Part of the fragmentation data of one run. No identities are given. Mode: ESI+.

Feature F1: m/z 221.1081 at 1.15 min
(111.080,100),
(193.057,51),
(191.115,38),
(155.178,38),
(179.068,36),
(159.048,17),
(150.991,16),
(105.053,14),
(201.163,13),
(175.042,13),
(202.905,12),
(179.928,12),
(203.083,12),
(173.029,12),
(204.116,11),
(100.084,11),
(137.017,9),
(173.185,9),
(125.080,8),
(190.920,8),
(122.022,7),
(164.924,7),
(173.897,6),
(123.901,6),
(101.085,5),
(192.053,5),
(135.140,3),
(202.054,3),
(147.049,3)

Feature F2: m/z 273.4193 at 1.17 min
(242.074,100),
(255.141,98),
(187.072,70),
(245.112,53),
(159.089,49),
(199.111,49),
(173.111,39),
(175.091,34),
(144.113,31),
(227.091,30),
(246.210,16),
(255.949,16),
(256.156,15),
(240.167,14),
(230.083,12),
(253.887,12),
(185.069,11),
(188.081,10),
(257.173,10),
(226.114,10),
(213.075,9),
(171.104,9),
(198.102,9),
(211.211,8),
(147.009,8),
(217.061,8),
(157.090,8),
(217.278,7),
(136.991,7),
(146.000,7),
(212.090,6),
(242.959,6),
(185.988,6),
(200.242,5),
(225.814,5),
(163.034,5)

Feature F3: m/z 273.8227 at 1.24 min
(242.042,100),
(256.042,19),
(245.093,16),
(255.049,12),
(175.073,9),
(213.040,9),
(187.084,7),
(237.027,6),
(157.095,6),
(161.053,5),
(227.157,5),
(144.082,4),
(254.154,4),
(145.111,4),
(231.026,3),
(159.057,3),
(209.022,3),
(200.061,3),
(189.021,3),
(174.023,2),
(147.058,2),
(171.084,2),
(143.022,2),
(161.959,2),
(105.116,2),
(176.061,2)

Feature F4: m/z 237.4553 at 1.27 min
(219.022,100),
(193.033,20),
(152.995,13),
(191.023,12),
(217.149,5),
(218.058,4),
(109.120,3),
(147.031,3),
(123.030,2)

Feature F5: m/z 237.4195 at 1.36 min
(219.012,100),
(193.020,25),
(153.017,13),
(217.140,6),
(163.062,5),
(191.077,4),
(218.093,4),
(179.030,4),
(189.135,4),
(219.878,3),
(175.039,3),
(171.040,3),
(149.117,2),
(121.022,2),
(137.022,2),
(200.996,2)

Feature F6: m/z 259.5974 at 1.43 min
(241.128,100),
(230.136,61),
(213.152,53),
(217.053,53),
(215.022,48),
(187.035,45),
(231.199,44),
(201.928,41),
(242.932,36),
(240.031,35),
(231.911,34),
(178.897,30),
(188.176,30),
(129.081,29),
(161.116,26),
(147.116,25),
(230.965,21),
(157.109,21),
(243.185,20),
(124.116,17),
(136.118,16),
(222.084,16),
(151.116,15),
(242.021,14),
(235.897,14),
(216.178,12),
(187.966,12),
(238.958,11),
(192.803,10),
(132.991,10),
(195.989,9),
(222.991,8),
(194.958,8)

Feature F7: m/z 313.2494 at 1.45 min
(295.126,100),
(279.935,97),
(257.203,80),
(293.970,63),
(297.030,50),
(109.092,47),
(255.994,37),
(296.175,37),
(277.079,31),
(271.084,28),
(293.091,26),
(253.020,24),
(276.134,24),
(239.174,23),
(199.928,23),
(122.069,23),
(237.156,22),
(278.990,22),
(207.990,22),
(255.237,21),
(207.053,19),
(243.022,19),
(149.084,19),
(277.962,19),
(136.982,18),
(294.190,18),
(291.741,18),
(249.077,16),
(214.209,15),
(114.147,15),
(232.048,15),
(277.225,15),
(310.866,15),
(159.147,15),
(228.025,14),
(103.085,14)

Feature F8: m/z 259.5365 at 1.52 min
(186.998,100),
(129.080,77),
(240.089,68),
(231.033,65),
(241.027,54),
(242.959,52),
(181.180,51),
(242.122,46),
(188.960,40),
(244.835,39),
(147.099,39),
(200.054,34),
(130.053,33),
(246.009,30),
(254.805,28),
(193.897,26),
(240.741,25),
(216.965,22),
(201.837,22),
(219.022,20),
(147.991,19),
(213.116,19),
(214.928,18),
(241.259,16),
(187.236,16),
(114.146,13),
(231.287,13),
(156.889,13),
(168.959,13),
(230.178,13),
(164.865,12),
(241.810,12),
(208.178,11),
(160.991,11),
(213.990,11),
(173.894,10)

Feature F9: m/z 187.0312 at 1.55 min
(143.891,100),
(148.991,35),
(168.991,33),
(146.053,27),
(140.989,24),
(177.084,17),
(128.959,17),
(155.116,16),
(161.832,8),
(163.926,5)

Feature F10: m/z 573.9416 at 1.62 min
(555.016,100),
(556.042,50),
(557.086,27),
(334.109,24),
(537.102,23),
(554.155,21),
(479.989,17),
(538.061,16),
(554.634,14),
(335.094,12),
(527.078,11),
(523.934,9),
(455.004,9),
(408.104,9),
(513.110,8),
(337.103,8),
(563.491,8),
(513.935,7),
(321.043,7),
(516.005,7),
(471.925,7),
(474.487,7),
(527.957,7),
(252.888,7),
(493.949,7),
(511.051,6),
(526.090,6),
(268.897,6),
(291.109,6),
(427.018,6),
(304.107,6),
(333.882,5),
(453.002,5),
(515.055,5),
(472.380,5),
(523.017,5)

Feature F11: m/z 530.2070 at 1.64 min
(513.012,100),
(512.019,53),
(473.039,42),
(471.995,36),
(455.050,32),
(510.981,31),
(414.957,30),
(493.954,27),
(513.984,26),
(501.096,24),
(416.029,24),
(457.075,21),
(456.068,19),
(478.866,15),
(494.967,14),
(484.965,14),
(454.838,12),
(471.062,12),
(493.000,11),
(466.110,10),
(334.883,10),
(474.043,8),
(455.419,8),
(495.095,8),
(259.008,8),
(491.382,8),
(439.013,7),
(428.680,7),
(454.021,7),
(484.008,7),
(522.309,7),
(466.968,7),
(511.265,7),
(520.367,7),
(501.991,7),
(401.051,7)

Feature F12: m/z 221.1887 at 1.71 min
(111.092,100),
(137.040,84),
(163.080,73),
(193.075,68),
(203.077,57),
(174.936,40),
(200.972,37),
(153.033,34),
(179.058,29),
(162.022,21),
(208.883,20),
(190.984,17),
(133.114,17),
(188.049,16),
(149.104,14),
(203.902,14),
(121.147,14),
(125.053,13),
(176.927,6),
(164.957,6),
(201.229,6),
(177.955,4),
(175.172,4)

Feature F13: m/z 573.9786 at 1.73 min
(555.052,100),
(537.046,32),
(334.121,30),
(555.983,27),
(554.264,26),
(554.705,24),
(556.199,21),
(510.057,18),
(493.017,17),
(486.994,15),
(515.087,15),
(556.886,15),
(552.152,15),
(564.751,14),
(512.083,14),
(539.177,14),
(527.957,12),
(557.285,12),
(526.967,12),
(557.070,12),
(410.078,12),
(548.712,11),
(541.937,11),
(260.803,10),
(536.087,10),
(520.934,10),
(514.079,10),
(513.671,9),
(486.147,9),
(276.871,9),
(422.198,9),
(538.077,9),
(513.142,9),
(462.020,8),
(449.337,8),
(523.988,8)

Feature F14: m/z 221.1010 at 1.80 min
(201.097,100),
(131.053,85),
(193.031,85),
(179.023,80),
(198.928,66),
(105.073,59),
(177.124,58),
(165.022,53),
(159.115,49),
(111.033,49),
(135.178,39),
(121.106,33),
(142.990,32),
(203.146,28),
(178.053,28),
(202.144,22),
(147.021,18),
(201.896,15),
(118.986,15),
(161.960,13),
(145.146,12),
(188.083,12),
(161.053,12),
(175.078,12),
(219.021,12),
(200.021,11),
(204.805,7)

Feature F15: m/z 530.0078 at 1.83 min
(513.036,100),
(473.023,78),
(512.048,69),
(510.981,58),
(471.974,45),
(493.990,41),
(453.980,38),
(514.001,26),
(454.993,25),
(414.943,19),
(478.991,19),
(403.491,18),
(495.019,18),
(510.173,17),
(468.133,17),
(501.069,16),
(438.938,15),
(431.950,15),
(486.038,15),
(513.705,14),
(473.953,13),
(401.137,13),
(489.956,12),
(483.000,12),
(452.100,12),
(438.001,11),
(511.252,11),
(467.128,10),
(494.801,10),
(466.014,10),
(402.974,10),
(479.968,10),
(418.897,10),
(299.956,9),
(278.992,9),
(487.981,9)

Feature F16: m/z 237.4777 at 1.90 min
(219.039,100),
(193.003,26),
(191.037,14),
(153.062,13),
(137.051,6),
(217.209,3),
(209.034,3),
(148.155,2),
(176.972,2),
(118.002,2),
(220.056,2),
(201.083,2),
(163.094,2),
(165.044,2)

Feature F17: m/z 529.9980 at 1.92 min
(472.987,100),
(513.018,97),
(471.952,80),
(510.936,79),
(511.994,78),
(454.985,61),
(414.911,47),
(494.069,36),
(514.017,35),
(456.040,34),
(415.924,29),
(414.030,28),
(470.971,26),
(495.070,25),
(470.023,23),
(510.161,23),
(511.173,21),
(468.119,21),
(483.113,20),
(438.988,19),
(501.092,18),
(490.022,16),
(453.989,16),
(487.492,16),
(474.028,15),
(466.007,15),
(496.087,15),
(415.277,15),
(385.974,14),
(334.181,14),
(519.866,14),
(493.106,14),
(513.325,14),
(494.765,13),
(484.147,13),
(441.047,13)

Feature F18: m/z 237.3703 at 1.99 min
(219.031,100),
(193.021,25),
(191.048,14),
(152.983,12),
(217.006,7),
(135.093,5),
(175.034,4),
(189.166,4),
(205.084,3),
(149.006,2),
(159.053,2),
(207.956,2),
(220.041,2)

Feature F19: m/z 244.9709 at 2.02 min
(215.102,100),
(225.048,27),
(186.126,25),
(120.090,24),
(132.147,18),
(201.133,17),
(157.107,16),
(217.098,13),
(207.084,12),
(173.027,11),
(215.979,10),
(199.165,9),
(214.799,9),
(197.063,8),
(209.093,8),
(193.084,8),
(227.071,7),
(227.898,5),
(130.988,5),
(158.991,4),
(185.053,4),
(180.928,4),
(216.212,4),
(172.130,4),
(240.741,4),
(226.023,4),
(222.004,4),
(212.053,4),
(187.165,3),
(200.210,3),
(129.053,3),
(149.152,3),
(230.178,2),
(164.968,2),
(165.120,2),
(201.927,2)

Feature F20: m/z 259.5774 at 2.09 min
(213.023,100),
(241.046,84),
(187.011,78),
(198.955,51),
(243.188,47),
(188.030,42),
(215.033,41),
(187.215,29),
(240.099,28),
(230.223,27),
(245.149,27),
(185.022,27),
(164.053,25),
(198.084,25),
(202.116,18),
(214.185,18),
(246.834,17),
(230.865,17),
(241.934,15),
(236.927,14),
(229.959,14),
(229.108,14),
(178.053,14),
(112.959,13),
(161.084,11),
(217.897,11),
(254.928,11),
(231.152,10),
(189.240,10),
(195.990,10),
(244.961,10),
(215.141,9)

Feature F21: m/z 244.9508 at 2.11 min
(215.140,100),
(120.084,64),
(217.140,46),
(225.060,45),
(201.042,23),
(197.136,19),
(102.072,19),
(186.194,18),
(216.161,16),
(227.141,16),
(226.069,11),
(187.174,11),
(146.163,10),
(145.180,10),
(200.196,9),
(203.930,7),
(202.005,7),
(174.020,7),
(172.963,7),
(208.981,6),
(161.054,5),
(185.086,5),
(175.210,5),
(170.116,5),
(139.084,4),
(215.945,4),
(229.990,4),
(207.178,4),
(141.022,4),
(222.048,4),
(130.115,4),
(189.014,4),
(116.085,4),
(199.146,3),
(170.993,3),
(211.928,3)

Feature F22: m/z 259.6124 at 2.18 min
(187.077,100),
(241.103,53),
(241.958,30),
(213.222,25),
(242.979,24),
(201.074,23),
(200.100,22),
(185.022,22),
(189.115,22),
(235.845,21),
(227.928,19),
(240.127,19),
(100.050,18),
(238.084,18),
(256.710,16),
(231.089,15),
(199.115,11),
(225.054,11),
(214.977,11),
(232.991,11),
(123.115,10),
(173.210,10),
(192.085,10),
(249.866,9),
(216.987,9),
(216.772,8),
(237.084,8),
(129.007,8),
(225.990,8),
(197.021,8),
(222.990,7),
(215.153,6),
(107.053,5)

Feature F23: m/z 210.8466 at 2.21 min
(176.961,100),
(191.152,74),
(190.993,68),
(150.079,62),
(191.994,54),
(173.022,49),
(132.935,47),
(188.834,44),
(148.960,35),
(133.090,33),
(110.990,30),
(110.070,24),
(193.115,20),
(167.052,18),
(194.864,15),
(137.143,14),
(192.156,14),
(180.864,9),
(164.955,7),
(149.160,5)

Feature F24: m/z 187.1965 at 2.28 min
(143.941,100),
(140.965,51),
(179.897,37),
(149.052,32),
(166.994,30),
(142.053,28),
(168.020,11),
(158.083,11),
(163.905,10)

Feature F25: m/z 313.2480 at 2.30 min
(296.098,100),
(294.193,98),
(191.117,61),
(172.119,57),
(265.226,54),
(283.917,54),
(268.043,53),
(238.908,53),
(261.962,48),
(192.074,46),
(220.178,44),
(252.119,43),
(209.991,43),
(250.116,43),
(302.178,40),
(199.950,39),
(295.076,38),
(309.359,34),
(255.079,33),
(276.210,32),
(256.051,31),
(286.241,31),
(192.865,30),
(204.835,29),
(125.070,27),
(269.022,26),
(239.925,25),
(253.036,25),
(137.075,25),
(103.053,24),
(276.959,23),
(108.998,23),
(251.878,22),
(219.152,22),
(294.871,22),
(155.064,21)

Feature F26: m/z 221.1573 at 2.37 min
(190.970,100),
(111.106,96),
(176.941,90),
(201.123,72),
(204.228,62),
(191.169,56),
(193.119,54),
(112.042,53),
(179.147,36),
(151.022,36),
(121.084,36),
(196.803,34),
(173.026,33),
(189.147,32),
(201.866,28),
(160.959,28),
(192.897,25),
(137.053,24),
(200.834,23),
(203.239,18),
(202.804,17),
(178.016,6)

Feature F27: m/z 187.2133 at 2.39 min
(144.056,100),
(163.859,50),
(151.084,47),
(140.992,42),
(167.091,14),
(133.053,13),
(166.868,13),
(123.115,10),
(158.077,10),
(149.016,8),
(161.923,5)

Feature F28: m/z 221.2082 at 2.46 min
(111.036,100),
(190.945,33),
(193.098,33),
(165.042,23),
(159.066,23),
(177.224,17),
(178.990,16),
(199.022,13),
(175.051,12),
(203.034,11),
(201.991,11),
(153.032,10),
(136.960,9),
(205.052,8),
(191.163,8),
(191.913,7),
(196.959,7),
(204.146,7),
(176.990,6),
(163.116,5),
(201.115,4),
(102.868,4),
(131.114,4),
(161.147,4),
(184.989,3)

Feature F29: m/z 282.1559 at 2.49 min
(264.047,100),
(208.042,90),
(145.085,82),
(247.190,78),
(218.131,71),
(233.088,63),
(187.053,62),
(180.040,57),
(263.146,56),
(179.038,56),
(265.147,55),
(163.060,48),
(202.106,47),
(189.090,44),
(204.077,41),
(164.049,40),
(251.042,40),
(160.981,39),
(176.976,39),
(205.064,35),
(262.047,35),
(191.045,32),
(215.035,32),
(192.009,31),
(156.015,27),
(159.091,26),
(236.947,25),
(146.072,25),
(188.135,21),
(117.119,19),
(203.073,19),
(232.067,18),
(133.050,17),
(247.978,17),
(178.002,17),
(246.003,17)

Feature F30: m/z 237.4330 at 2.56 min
(219.031,100),
(193.002,41),
(153.034,13),
(191.012,12),
(147.057,7),
(199.116,4),
(167.100,4),
(218.042,4),
(190.138,3),
(127.040,3),
(177.104,3),
(136.853,3),
(220.014,2),
(205.991,2),
(187.053,2)

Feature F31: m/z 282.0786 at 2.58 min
(264.068,100),
(163.002,93),
(145.057,69),
(265.205,62),
(247.198,60),
(205.051,58),
(176.023,55),
(208.000,52),
(263.117,49),
(189.041,46),
(178.986,42),
(161.084,36),
(236.893,36),
(164.142,34),
(180.038,33),
(149.083,33),
(251.062,32),
(191.085,30),
(232.111,29),
(187.128,28),
(146.132,25),
(135.101,25),
(144.108,24),
(234.110,23),
(262.173,21),
(178.054,21),
(219.966,19),
(174.006,19),
(202.053,19),
(203.998,17),
(218.029,17),
(162.010,17),
(221.180,16),
(156.027,16),
(184.042,16),
(196.007,15)

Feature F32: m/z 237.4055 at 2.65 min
(219.033,100),
(193.066,20),
(152.985,15),
(217.098,10),
(191.058,9),
(189.045,5),
(163.062,5),
(175.000,4),
(119.068,4),
(137.080,3),
(217.935,3),
(117.987,3),
(148.960,2),
(180.076,2),
(145.115,2),
(111.125,2),
(227.990,2)

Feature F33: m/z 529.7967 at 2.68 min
(511.982,100),
(512.954,74),
(472.998,60),
(511.025,53),
(471.895,51),
(454.979,48),
(470.937,38),
(513.181,34),
(415.035,33),
(493.998,30),
(437.938,25),
(474.004,24),
(415.992,23),
(499.020,22),
(479.024,21),
(404.919,19),
(452.990,19),
(501.967,19),
(381.970,18),
(494.999,18),
(492.921,17),
(501.013,17),
(278.917,16),
(510.335,15),
(482.031,15),
(455.935,14),
(506.996,14),
(439.056,13),
(457.006,13),
(472.107,12),
(484.934,12),
(465.376,12),
(513.891,11),
(509.942,10),
(488.865,10),
(467.034,10)

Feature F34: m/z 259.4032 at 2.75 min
(187.060,100),
(230.096,79),
(239.823,63),
(230.772,62),
(249.834,43),
(257.834,43),
(214.978,41),
(241.955,35),
(243.116,30),
(155.147,30),
(192.050,29),
(238.205,29),
(147.074,29),
(167.011,28),
(240.932,28),
(187.803,28),
(236.803,25),
(203.053,25),
(241.149,24),
(257.087,24),
(162.963,23),
(206.148,23),
(167.960,19),
(213.117,19),
(229.147,18),
(175.178,18),
(120.022,15),
(211.959,13),
(240.209,11),
(213.851,11),
(194.947,11),
(138.083,10),
(169.116,10)

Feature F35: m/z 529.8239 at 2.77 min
(472.958,100),
(513.049,96),
(512.040,81),
(455.010,76),
(471.984,59),
(494.058,47),
(453.975,44),
(510.981,42),
(414.889,40),
(468.071,40),
(470.916,33),
(474.106,30),
(479.041,28),
(500.023,28),
(485.059,25),
(485.967,24),
(469.060,23),
(479.936,23),
(498.917,23),
(509.990,23),
(465.965,22),
(438.944,21),
(484.098,20),
(492.045,20),
(494.917,20),
(502.035,19),
(481.075,19),
(433.863,18),
(489.240,17),
(456.040,17),
(356.961,16),
(483.003,15),
(516.337,15),
(464.970,14),
(236.991,14),
(405.985,14)

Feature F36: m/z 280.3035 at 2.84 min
(208.056,100),
(205.042,57),
(187.060,54),
(202.097,49),
(177.067,35),
(161.034,31),
(179.055,24),
(159.095,23),
(178.095,22),
(176.111,20),
(248.009,18),
(163.113,16),
(220.032,15),
(186.116,14),
(188.036,12),
(204.060,11),
(249.048,11),
(262.038,11),
(231.063,10),
(162.098,9),
(203.089,8),
(191.058,8),
(133.096,8),
(135.147,8),
(164.060,8),
(209.093,8),
(206.041,8),
(174.082,7),
(169.089,7),
(145.088,7),
(192.050,6),
(151.107,6),
(230.024,6),
(158.107,5),
(148.129,5),
(221.067,5)

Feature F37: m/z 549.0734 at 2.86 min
(439.033,100),
(438.044,56),
(531.026,37),
(440.036,25),
(521.038,22),
(531.974,22),
(530.000,15),
(503.047,11),
(437.069,9),
(519.981,7),
(452.047,6),
(522.065,5),
(441.050,5),
(505.036,5),
(411.026,5),
(436.084,5),
(532.978,5),
(513.072,4),
(513.998,4),
(420.011,4),
(505.978,4),
(504.051,3),
(478.028,3),
(529.038,3),
(501.915,3),
(451.051,3),
(476.032,3),
(474.157,3),
(453.100,3),
(413.029,3),
(518.995,2),
(493.036,2),
(474.454,2),
(488.054,2),
(479.992,2),
(475.085,2)

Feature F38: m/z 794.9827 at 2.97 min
(547.981,100),
(530.001,22),
(548.978,21),
(520.036,9),
(505.001,6),
(545.962,5),
(502.046,5),
(477.999,4),
(479.011,4),
(530.996,3),
(571.324,3),
(507.085,3),
(518.976,3),
(492.054,3),
(632.645,2),
(567.745,2),
(503.032,2),
(477.024,2),
(546.967,2),
(437.975,2),
(568.748,2)

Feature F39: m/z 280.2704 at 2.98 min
(208.062,100),
(205.078,62),
(187.047,55),
(177.083,35),
(202.045,35),
(161.057,33),
(179.050,28),
(159.101,20),
(178.093,18),
(186.068,18),
(163.087,18),
(176.075,18),
(220.038,17),
(248.053,17),
(204.100,13),
(203.046,13),
(191.026,12),
(262.056,12),
(188.022,11),
(135.090,11),
(145.018,9),
(221.088,9),
(158.063,9),
(131.096,8),
(174.057,8),
(249.070,8),
(149.049,8),
(231.053,7),
(230.027,7),
(206.055,7),
(123.055,7),
(175.096,7),
(164.053,6),
(189.099,6),
(209.022,6),
(151.015,5)

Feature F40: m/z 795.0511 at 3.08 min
(547.986,100),
(548.990,20),
(530.024,19),
(520.031,8),
(546.071,7),
(502.052,6),
(531.023,4),
(505.021,3),
(487.066,3),
(632.902,3),
(451.077,3),
(569.111,3),
(547.027,3),
(492.029,3),
(479.015,3),
(478.028,3),
(567.679,3),
(473.998,3),
(519.023,2),
(507.018,2),
(632.601,2),
(521.022,2)

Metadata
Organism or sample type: Fungi
Instrument: amaZon X
Preparation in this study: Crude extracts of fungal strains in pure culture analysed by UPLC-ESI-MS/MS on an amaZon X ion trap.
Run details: material: crude extract of pure fungal culture; method: UPLC-ESI-MS/MS, amaZon X; setting: root endosphere isolate
Title: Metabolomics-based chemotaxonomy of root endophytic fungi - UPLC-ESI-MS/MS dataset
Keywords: Endophytes, Fungi
